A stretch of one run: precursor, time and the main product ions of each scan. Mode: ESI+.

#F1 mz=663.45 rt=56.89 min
{"masses": [495.2655, 439.2028, 496.2686, 551.3284, 440.2062, 383.1398, 552.3313, 497.2716, 173.1324],
 "heights": [100.0, 39.6, 35.7, 16.2, 11.6, 8.3, 6.9, 5.4, 2.2]}

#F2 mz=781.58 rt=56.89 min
{"masses": [184.0733, 175.1329, 498.3783, 178.1073, 495.2654, 233.1743, 499.3817, 516.3884, 551.3282, 496.2679, 185.0769, 307.2629, 439.2021, 227.2005],
 "heights": [100.0, 26.6, 23.8, 17.7, 17.1, 13.0, 8.7, 8.5, 8.3, 5.4, 4.9, 4.7, 4.0, 3.9]}

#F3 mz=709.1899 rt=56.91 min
{"masses": [486.3785, 460.3624, 236.1489, 175.1328, 472.3564, 468.3672, 442.3521, 606.5817, 233.1743, 184.0731, 157.1223, 487.3812, 474.3784, 495.2659],
 "heights": [100.0, 66.0, 60.8, 60.0, 35.6, 33.9, 30.0, 29.8, 29.4, 27.7, 23.9, 22.3, 20.9, 19.2]}

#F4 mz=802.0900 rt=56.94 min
{"masses": [175.1329, 255.2315, 309.2784, 685.4340, 223.0633, 225.0425, 233.1744, 299.0614, 184.0733, 413.2661, 307.2625, 359.0280, 310.2817, 495.2653],
 "heights": [100.0, 96.6, 91.7, 69.2, 55.8, 49.6, 49.5, 45.6, 40.4, 39.9, 38.4, 23.4, 22.6, 21.4]}

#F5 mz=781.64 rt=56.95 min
{"masses": [781.6374, 184.0733, 175.1330, 495.2659, 498.3783, 551.3265, 233.1744, 178.1072, 496.2681, 737.5071, 499.3813, 439.2008, 307.2624, 447.2929],
 "heights": [100.0, 82.0, 29.9, 23.1, 13.0, 12.0, 11.8, 8.2, 6.4, 5.2, 5.0, 4.8, 4.4, 4.4]}

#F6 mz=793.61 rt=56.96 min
{"masses": [311.2941, 227.2004, 184.0733, 312.2974, 283.2627, 255.2317, 228.2038, 175.1331, 233.1741, 284.2660, 495.2636, 307.2621, 313.2999, 256.2346],
 "heights": [100.0, 92.6, 28.6, 25.7, 20.4, 19.0, 16.8, 12.0, 6.9, 4.8, 4.1, 3.0, 2.9, 2.6]}

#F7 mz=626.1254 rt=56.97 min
{"masses": [227.2004, 175.1329, 513.3489, 157.1223, 233.1746, 514.3520, 457.2888, 149.0234, 569.4125, 515.3567, 277.2162, 294.2791, 176.1362, 133.0861],
 "heights": [100.0, 45.2, 35.4, 21.3, 16.1, 15.7, 9.6, 6.2, 5.5, 5.3, 5.3, 4.8, 4.5, 3.9]}

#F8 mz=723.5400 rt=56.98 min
{"masses": [495.2657, 184.0733, 551.3284, 175.1329, 496.2687, 439.2026, 236.1492, 486.3795, 474.3787, 233.1746, 278.2840, 552.3324, 157.1223, 162.1123],
 "heights": [100.0, 46.3, 39.1, 37.9, 34.9, 22.4, 21.7, 20.6, 20.0, 17.5, 16.4, 16.0, 15.4, 13.5]}

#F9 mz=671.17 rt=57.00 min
{"masses": [361.0261, 359.0282, 360.0287, 362.0260, 227.2005, 225.0428, 149.0449, 285.0090, 167.0555, 287.0071, 239.0948, 299.0616, 286.0096, 175.1330],
 "heights": [100.0, 67.6, 55.7, 30.1, 27.7, 24.6, 22.4, 20.5, 19.4, 18.8, 17.4, 13.1, 12.5, 11.0]}

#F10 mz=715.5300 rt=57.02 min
{"masses": [713.6114, 236.1490, 489.3974, 475.3817, 168.0784, 488.3941, 227.2002, 474.3788, 175.1329, 461.3657, 359.0280, 237.1521, 460.3630, 471.3863],
 "heights": [100.0, 59.6, 50.9, 45.4, 41.3, 36.5, 31.6, 29.2, 24.4, 21.9, 19.8, 19.5, 18.5, 18.2]}

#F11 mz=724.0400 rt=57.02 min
{"masses": [495.2654, 474.3785, 236.1490, 551.3286, 488.3942, 496.2688, 175.1328, 184.0733, 486.3783, 456.3675, 439.2029, 472.3626, 552.3318, 470.3826],
 "heights": [100.0, 57.6, 40.7, 39.1, 37.6, 35.8, 34.0, 30.0, 25.3, 23.7, 22.0, 17.1, 16.7, 16.2]}

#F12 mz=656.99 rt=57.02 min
{"masses": [175.1329, 227.2004, 233.1746, 157.1223, 309.2785, 225.0425, 228.2032, 176.1358, 159.1379, 184.0731, 447.2914, 283.2617, 234.1783, 251.1859],
 "heights": [100.0, 62.4, 43.7, 42.4, 10.0, 9.4, 9.0, 8.9, 8.0, 7.2, 7.0, 6.9, 6.6, 6.5]}

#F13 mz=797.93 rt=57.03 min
{"masses": [184.0733, 175.1329, 167.0339, 233.1744, 795.5424, 495.2657, 227.2004, 307.2627, 225.0426, 551.3288, 679.4580, 737.4991, 299.0613, 621.4185],
 "heights": [100.0, 92.4, 69.6, 57.1, 43.4, 35.1, 31.1, 25.6, 19.9, 16.6, 16.4, 15.5, 15.1, 13.8]}

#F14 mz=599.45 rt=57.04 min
{"masses": [175.1331, 157.1225, 233.1747, 311.2940, 225.0429, 227.2005, 223.0636, 447.2934, 176.1363, 255.2320, 299.0617, 159.1382, 133.0861, 149.0235],
 "heights": [100.0, 45.9, 38.8, 30.8, 21.2, 13.9, 12.7, 12.0, 10.7, 10.2, 9.6, 8.6, 8.5, 8.2]}

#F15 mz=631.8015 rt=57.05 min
{"masses": [175.1331, 233.1747, 157.1225, 227.2006, 228.2041, 133.0862, 176.1364, 225.0429, 159.1381, 149.0235, 291.2131, 251.1851, 285.2428, 447.2916],
 "heights": [100.0, 43.1, 40.1, 23.2, 15.9, 11.4, 10.0, 9.9, 8.8, 8.3, 8.3, 6.4, 6.4, 6.3]}

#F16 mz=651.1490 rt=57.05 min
{"masses": [359.0282, 175.1329, 225.0428, 360.0285, 233.1746, 157.1224, 223.0636, 167.0555, 299.0615, 361.0261, 285.0094, 239.0947, 149.0448, 283.2628],
 "heights": [100.0, 65.0, 33.6, 31.5, 29.0, 26.8, 23.5, 20.9, 18.6, 17.5, 17.1, 14.9, 11.8, 11.4]}

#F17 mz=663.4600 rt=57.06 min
{"masses": [495.2655, 439.2028, 496.2684, 551.3281, 440.2059, 383.1400, 552.3314, 497.2717, 175.1328],
 "heights": [100.0, 37.8, 36.2, 17.1, 11.7, 7.8, 7.8, 5.9, 2.6]}

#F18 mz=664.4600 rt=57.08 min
{"masses": [495.2658, 439.2030, 496.2687, 551.3285, 440.2062, 383.1404, 497.2719, 552.3316, 359.0281, 175.1329, 327.0770, 384.1439, 441.2096, 157.1223],
 "heights": [100.0, 40.8, 39.6, 16.8, 13.6, 9.4, 8.1, 7.6, 5.6, 5.3, 2.4, 2.4, 2.3, 2.2]}

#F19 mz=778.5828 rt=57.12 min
{"masses": [184.0733, 175.1329, 233.1745, 227.2003, 255.2315, 307.2626, 495.2660, 256.2348, 737.5015, 311.2924, 310.2815, 309.2782, 679.4597, 621.4186],
 "heights": [100.0, 56.2, 34.7, 17.8, 15.2, 12.9, 11.4, 11.3, 10.2, 9.8, 9.1, 8.8, 8.6, 8.6]}

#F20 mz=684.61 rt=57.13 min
{"masses": [359.0279, 360.0282, 285.0092, 239.0946, 225.0427, 460.3992, 355.0693, 446.3836, 684.6130, 361.0258, 299.0613, 149.0448, 341.0167, 167.0553],
 "heights": [100.0, 30.7, 25.8, 23.9, 22.9, 21.2, 18.5, 18.5, 17.5, 16.5, 16.3, 13.5, 10.2, 9.4]}

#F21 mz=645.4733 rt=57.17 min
{"masses": [175.1329, 157.1223, 233.1745, 514.3533, 447.2932, 563.3766, 621.4164, 505.3333, 176.1361, 389.2504, 159.1379, 291.2162, 173.1326, 283.2624],
 "heights": [100.0, 40.0, 39.8, 15.4, 14.0, 12.6, 12.1, 12.1, 9.8, 9.0, 8.9, 7.7, 7.6, 7.5]}

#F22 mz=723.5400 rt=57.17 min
{"masses": [184.0733, 495.2654, 474.3784, 175.1328, 486.3787, 236.1490, 551.3278, 456.3676, 496.2690, 233.1744, 472.3622, 157.1222, 468.3675, 185.0770],
 "heights": [100.0, 63.5, 56.6, 50.1, 47.3, 39.3, 28.9, 24.0, 23.6, 22.7, 20.9, 20.4, 19.6, 15.8]}

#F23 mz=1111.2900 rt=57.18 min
{"masses": [359.0279, 299.0613, 239.0947, 285.0089, 355.0694, 360.0284, 300.0618, 344.9753, 356.0698, 281.0501, 418.9949, 286.0094, 240.0960, 268.9779],
 "heights": [100.0, 93.0, 66.6, 61.6, 42.4, 24.7, 20.2, 19.4, 12.7, 12.4, 11.5, 10.4, 9.8, 8.8]}

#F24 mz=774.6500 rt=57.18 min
{"masses": [184.0733, 255.2316, 309.2784, 310.2819, 256.2350, 185.0769, 175.1328, 311.2925, 227.2003, 299.0613, 355.0693],
 "heights": [100.0, 56.4, 50.4, 12.4, 10.4, 6.5, 4.1, 2.9, 2.4, 2.1, 2.0]}

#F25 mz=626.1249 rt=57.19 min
{"masses": [227.2004, 513.3494, 175.1331, 514.3524, 157.1223, 233.1747, 457.2858, 515.3563, 447.2923, 294.2783, 149.0236, 133.0860, 278.2836, 446.2923],
 "heights": [100.0, 85.1, 58.2, 36.3, 25.0, 24.8, 20.4, 12.0, 9.2, 9.1, 7.5, 7.3, 6.9, 4.2]}

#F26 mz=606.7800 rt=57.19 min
{"masses": [175.1329, 157.1222, 233.1747, 159.1379, 133.0861, 291.2164, 176.1365, 505.3367, 446.2952, 447.2946, 309.2270, 367.2664, 251.1850, 163.1478],
 "heights": [100.0, 40.2, 35.2, 8.9, 7.6, 7.4, 6.8, 6.1, 5.9, 5.8, 5.7, 5.5, 3.6, 3.4]}

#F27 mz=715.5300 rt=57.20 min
{"masses": [713.6114, 489.3975, 236.1490, 488.3941, 461.3659, 227.2003, 471.3870, 460.3628, 475.3817, 175.1329, 237.1524, 490.3999, 470.3835, 443.3557],
 "heights": [100.0, 74.3, 62.7, 48.1, 31.4, 27.5, 26.2, 25.3, 21.1, 20.8, 20.1, 19.3, 17.9, 17.8]}

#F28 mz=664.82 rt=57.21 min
{"masses": [495.2654, 496.2685, 439.2027, 359.0278, 551.3281, 440.2059, 383.1402, 497.2720, 552.3315, 285.0092, 175.1327, 225.0426, 239.0945, 149.0448],
 "heights": [100.0, 41.6, 41.6, 39.9, 16.2, 14.3, 9.8, 9.0, 8.5, 8.1, 8.1, 6.9, 5.6, 5.0]}

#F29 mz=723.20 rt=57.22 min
{"masses": [184.0733, 474.3786, 486.3786, 236.1490, 495.2657, 175.1328, 456.3682, 468.3680, 157.1223, 185.0769, 233.1745, 551.3283, 496.2699, 475.3819],
 "heights": [100.0, 57.1, 43.7, 32.9, 27.8, 26.8, 23.4, 18.6, 12.6, 11.1, 11.1, 10.6, 9.0, 9.0]}

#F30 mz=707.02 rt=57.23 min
{"masses": [184.0733, 565.5178, 175.1329, 566.5223, 495.2663, 168.0784, 563.5026, 564.5055, 157.1224, 233.1743, 551.3275, 227.2003, 523.4717, 185.0771],
 "heights": [100.0, 57.3, 38.7, 30.3, 25.5, 21.1, 18.8, 18.0, 17.9, 16.2, 14.6, 10.9, 8.0, 7.6]}

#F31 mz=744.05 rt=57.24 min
{"masses": [299.0611, 233.1745, 359.0276, 307.2625, 223.0631, 355.0690, 225.0422, 227.2003, 285.0089, 239.0943, 300.0618, 737.5012, 360.0282, 621.4144],
 "heights": [100.0, 82.2, 57.6, 47.4, 44.3, 43.9, 41.5, 37.1, 36.6, 35.2, 35.1, 29.6, 26.7, 25.2]}

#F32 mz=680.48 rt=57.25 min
{"masses": [495.2656, 551.3284, 496.2688, 552.3316, 439.2028, 607.3911, 173.1324, 497.2716, 440.2064, 175.1329, 608.3941, 553.3359, 363.2890, 446.3838],
 "heights": [100.0, 47.1, 35.0, 20.2, 19.8, 10.0, 7.5, 6.3, 5.6, 5.0, 5.0, 4.1, 3.4, 3.3]}

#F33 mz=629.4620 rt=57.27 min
{"masses": [227.2004, 175.1329, 228.2036, 233.1744, 501.3489, 515.3600, 291.2161, 557.4103, 285.2422, 309.2267, 367.2686, 176.1364, 502.3518, 447.2939],
 "heights": [100.0, 34.0, 18.7, 17.6, 8.3, 5.1, 4.2, 3.3, 3.3, 3.0, 2.8, 2.8, 2.7, 2.6]}

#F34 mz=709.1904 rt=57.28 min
{"masses": [175.1329, 446.3839, 184.0733, 233.1744, 157.1223, 566.5220, 227.2004, 606.5817, 472.4057, 486.3784, 458.3838, 460.3595, 495.2654, 447.3893],
 "heights": [100.0, 77.2, 63.0, 48.6, 38.5, 35.4, 28.8, 26.0, 25.3, 24.4, 18.7, 17.7, 17.2, 16.7]}

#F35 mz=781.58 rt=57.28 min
{"masses": [184.0733, 175.1329, 779.5997, 233.1744, 307.2629, 621.4174, 679.4587, 737.5012, 563.3762, 505.3341, 227.2005, 447.2921, 185.0769, 389.2498],
 "heights": [100.0, 43.2, 26.0, 19.9, 8.6, 7.9, 7.9, 7.6, 6.7, 6.1, 6.1, 6.0, 5.4, 4.7]}

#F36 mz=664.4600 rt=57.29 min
{"masses": [495.2653, 496.2684, 439.2026, 551.3280, 552.3314, 440.2058, 383.1402, 497.2717, 175.1328, 173.1322, 607.3904, 553.3352, 157.1222, 233.1741],
 "heights": [100.0, 40.1, 39.9, 29.9, 13.8, 13.0, 8.4, 8.1, 7.4, 6.1, 5.5, 3.1, 3.1, 3.0]}

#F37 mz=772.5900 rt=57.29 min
{"masses": [184.0732, 255.2315, 309.2779, 175.1328, 185.0768, 255.2590],
 "heights": [100.0, 62.8, 50.0, 5.5, 2.6, 2.1]}

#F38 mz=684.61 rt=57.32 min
{"masses": [460.3997, 684.6131, 446.3838, 359.0280, 461.4028, 360.0287, 447.3869, 225.0428, 285.0093, 239.0947, 355.0695, 299.0612, 175.1329, 361.0261],
 "heights": [100.0, 67.5, 57.4, 52.4, 29.5, 16.5, 16.4, 14.1, 13.7, 13.3, 12.0, 9.9, 9.2, 8.6]}

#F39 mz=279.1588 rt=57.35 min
{"masses": [149.0233, 57.0707, 179.0000, 150.0265, 136.9532, 118.9428, 160.9893, 141.0004, 219.0475, 117.9460, 135.9562, 130.1591, 101.0601, 95.0497],
 "heights": [100.0, 17.8, 11.6, 9.2, 6.1, 5.1, 5.0, 4.7, 4.5, 4.0, 3.8, 3.5, 2.6, 2.2]}

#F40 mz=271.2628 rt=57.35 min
{"masses": [57.0707, 71.0862, 85.1017, 69.0706, 83.0861, 121.0650, 95.0860, 89.0602, 81.0704, 103.0757, 97.1016, 109.1015, 93.0704, 107.0858],
 "heights": [100.0, 87.1, 49.6, 44.5, 44.3, 40.4, 33.2, 32.2, 26.0, 25.6, 24.1, 22.7, 21.6, 18.9]}

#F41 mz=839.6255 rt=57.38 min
{"masses": [117.0912, 175.1328, 313.2733, 341.3047, 157.1221, 233.1743, 579.5347, 238.0833, 133.0859, 184.0732, 679.4595, 307.2626, 737.5004, 795.5460],
 "heights": [100.0, 71.8, 49.4, 46.3, 34.7, 24.3, 20.0, 14.5, 13.7, 9.9, 9.6, 9.5, 9.5, 9.4]}

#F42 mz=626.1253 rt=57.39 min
{"masses": [227.2003, 513.3494, 175.1327, 514.3525, 157.1222, 233.1746, 457.2847, 515.3604, 294.2785, 149.0232, 569.4107, 280.2621, 176.1362, 458.2888],
 "heights": [100.0, 77.6, 68.4, 33.1, 31.4, 25.0, 25.0, 24.3, 13.6, 12.2, 10.0, 9.6, 8.0, 4.9]}

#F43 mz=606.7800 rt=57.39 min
{"masses": [175.1328, 157.1223, 233.1745, 176.1360, 495.2102, 133.0861, 159.1379, 563.3747, 309.2261, 367.2683, 447.2920, 439.1488, 291.2166, 158.1257],
 "heights": [100.0, 48.7, 36.0, 12.5, 10.9, 8.6, 8.3, 7.6, 6.1, 6.0, 5.9, 5.3, 5.1, 3.6]}

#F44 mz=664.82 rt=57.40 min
{"masses": [551.3281, 495.2654, 552.3312, 607.3906, 496.2688, 608.3940, 439.2026, 553.3341, 173.1323, 440.2065, 497.2720, 175.1326, 361.2732, 609.3974],
 "heights": [100.0, 48.3, 47.3, 30.3, 19.0, 16.8, 15.7, 11.1, 5.3, 5.1, 4.8, 4.5, 4.0, 3.8]}

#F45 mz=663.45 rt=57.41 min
{"masses": [551.3280, 495.2652, 552.3314, 607.3904, 496.2687, 608.3939, 439.2026, 553.3353, 663.4519, 173.1323, 440.2056, 609.3983, 383.1397, 497.2722],
 "heights": [100.0, 44.3, 43.9, 31.7, 16.9, 15.6, 11.6, 7.5, 4.4, 4.0, 3.8, 3.2, 2.5, 2.5]}

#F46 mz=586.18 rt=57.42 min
{"masses": [227.2003, 175.1329, 279.2874, 228.2038, 278.2841, 283.2625, 157.1222, 233.1746, 313.2735, 267.2869, 255.2319, 149.0235, 280.2906, 299.2567],
 "heights": [100.0, 26.3, 20.9, 18.9, 17.1, 16.6, 12.8, 9.4, 7.1, 6.1, 6.0, 5.9, 5.2, 4.1]}

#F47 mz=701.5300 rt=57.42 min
{"masses": [461.4023, 460.3991, 699.6316, 446.3833, 447.3867, 462.4051, 698.6281, 175.1329, 233.1743, 448.3900, 157.1222, 227.2001, 162.1120, 463.4093],
 "heights": [100.0, 86.3, 77.2, 26.1, 26.0, 22.4, 17.9, 12.2, 6.9, 6.2, 4.3, 4.0, 3.4, 3.3]}

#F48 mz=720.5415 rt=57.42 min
{"masses": [184.0733, 175.1329, 233.1746, 157.1222, 185.0767, 679.4593, 551.3282, 563.3788, 495.2661, 168.0785, 447.2938, 621.4185, 505.3341, 607.3906],
 "heights": [100.0, 26.2, 13.8, 9.8, 6.5, 5.0, 4.8, 4.2, 3.9, 3.9, 3.9, 3.9, 3.6, 3.2]}

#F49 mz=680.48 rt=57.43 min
{"masses": [551.3281, 495.2654, 607.3909, 552.3313, 496.2684, 608.3944, 173.1325, 439.2025, 177.1636, 259.2417, 663.4530, 361.2733, 363.2892, 175.1328],
 "heights": [100.0, 89.9, 50.8, 36.6, 34.0, 26.0, 19.4, 16.5, 14.7, 13.9, 12.6, 12.2, 7.4, 7.3]}

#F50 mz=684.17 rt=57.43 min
{"masses": [446.3835, 460.3999, 359.0280, 447.3871, 177.1637, 461.4034, 259.2416, 361.2732, 175.1328, 496.2692, 552.3320, 299.0614, 189.1637, 355.0692],
 "heights": [100.0, 81.2, 37.5, 27.7, 25.4, 24.8, 22.2, 21.6, 18.3, 16.6, 15.1, 11.7, 11.2, 10.6]}

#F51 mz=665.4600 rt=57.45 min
{"masses": [551.3281, 552.3312, 495.2652, 607.3906, 608.3939, 496.2686, 553.3345, 439.2025, 609.3967, 663.4532, 361.2732, 440.2061, 497.2712, 259.2417],
 "heights": [100.0, 52.0, 36.9, 29.2, 16.5, 14.7, 12.0, 8.6, 4.7, 4.1, 3.4, 3.3, 3.1, 3.0]}

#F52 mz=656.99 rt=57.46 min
{"masses": [175.1329, 227.2003, 233.1745, 157.1223, 291.2162, 176.1364, 159.1379, 299.0617, 307.2625, 228.2039, 309.2267, 505.3339, 563.3746, 225.0428],
 "heights": [100.0, 53.3, 44.8, 43.0, 11.4, 10.5, 9.3, 8.0, 8.0, 7.9, 7.5, 7.1, 7.0, 6.6]}

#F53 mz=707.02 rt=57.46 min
{"masses": [184.0732, 175.1328, 551.3281, 565.5176, 607.3906, 233.1744, 168.0783, 157.1222, 552.3312, 566.5220, 495.2641, 563.5016, 564.5046, 608.3940],
 "heights": [100.0, 35.7, 34.9, 27.7, 24.8, 16.2, 14.6, 14.3, 13.5, 12.2, 10.7, 10.0, 9.7, 9.5]}

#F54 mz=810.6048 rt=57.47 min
{"masses": [184.0732, 117.0912, 115.0756, 175.1328, 185.0768, 157.1223, 233.1745, 186.0774, 210.0888, 124.9998, 133.0859, 150.1123, 113.0599, 311.2945],
 "heights": [100.0, 56.5, 40.4, 35.2, 19.9, 17.9, 13.9, 8.8, 8.3, 7.0, 6.7, 6.7, 6.2, 5.1]}

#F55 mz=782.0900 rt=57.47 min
{"masses": [184.0733, 175.1329, 233.1746, 447.2905, 679.4620, 563.3767, 621.4180, 505.3346, 551.3281, 737.4985, 389.2510, 307.2637, 389.3886, 495.2634],
 "heights": [100.0, 28.5, 10.8, 8.0, 7.7, 7.4, 6.8, 6.4, 6.2, 5.5, 5.2, 4.9, 4.8, 4.2]}

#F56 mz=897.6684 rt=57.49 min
{"masses": [282.2790, 300.2892, 638.6080, 264.2678, 175.1332, 620.5975, 639.6112, 265.2500, 551.3278, 225.0422, 299.0609, 184.0735, 157.1221, 621.6042],
 "heights": [100.0, 95.0, 82.6, 33.7, 31.5, 29.5, 25.1, 21.3, 20.3, 14.8, 14.7, 14.6, 14.6, 14.4]}

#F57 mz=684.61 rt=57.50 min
{"masses": [446.3835, 684.6126, 460.3998, 177.1637, 359.0277, 447.3874, 361.2730, 259.2417, 461.4035, 175.1328, 189.1636, 553.3353, 355.0701, 299.0609],
 "heights": [100.0, 77.8, 71.5, 38.3, 34.4, 31.1, 30.0, 29.2, 22.1, 17.5, 17.4, 14.2, 12.8, 12.4]}

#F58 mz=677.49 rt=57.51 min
{"masses": [605.3746, 233.1743, 549.3128, 606.3793, 550.3143, 621.4186, 423.1718, 291.2172, 307.2617, 367.2668, 563.3757, 479.2323, 251.1835, 505.3325],
 "heights": [100.0, 85.5, 82.1, 34.5, 25.1, 19.3, 17.7, 14.8, 14.1, 13.0, 12.4, 12.1, 11.6, 11.5]}

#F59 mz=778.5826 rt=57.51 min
{"masses": [184.0733, 175.1329, 233.1745, 389.3887, 551.3283, 607.3900, 679.4607, 621.4181, 737.4999, 227.2001, 563.3761, 505.3340, 552.3306, 447.2924],
 "heights": [100.0, 93.7, 50.7, 34.4, 30.2, 21.0, 19.4, 18.6, 18.2, 17.1, 15.7, 14.7, 13.7, 13.6]}

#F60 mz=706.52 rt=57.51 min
{"masses": [184.0732, 175.1327, 565.5174, 563.5023, 168.0783, 551.3287, 607.3914, 564.5057, 566.5214, 157.1221, 233.1742, 185.0764, 552.3319, 193.1586],
 "heights": [100.0, 20.9, 19.5, 15.4, 14.0, 13.6, 10.4, 9.1, 9.1, 7.8, 7.6, 5.5, 5.1, 4.9]}

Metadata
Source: Theonella swinhoei
Mass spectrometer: Q Exactive
Preparation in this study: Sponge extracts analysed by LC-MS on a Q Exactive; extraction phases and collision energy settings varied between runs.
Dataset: Theonella swinhoei (white chemotype)
MassIVE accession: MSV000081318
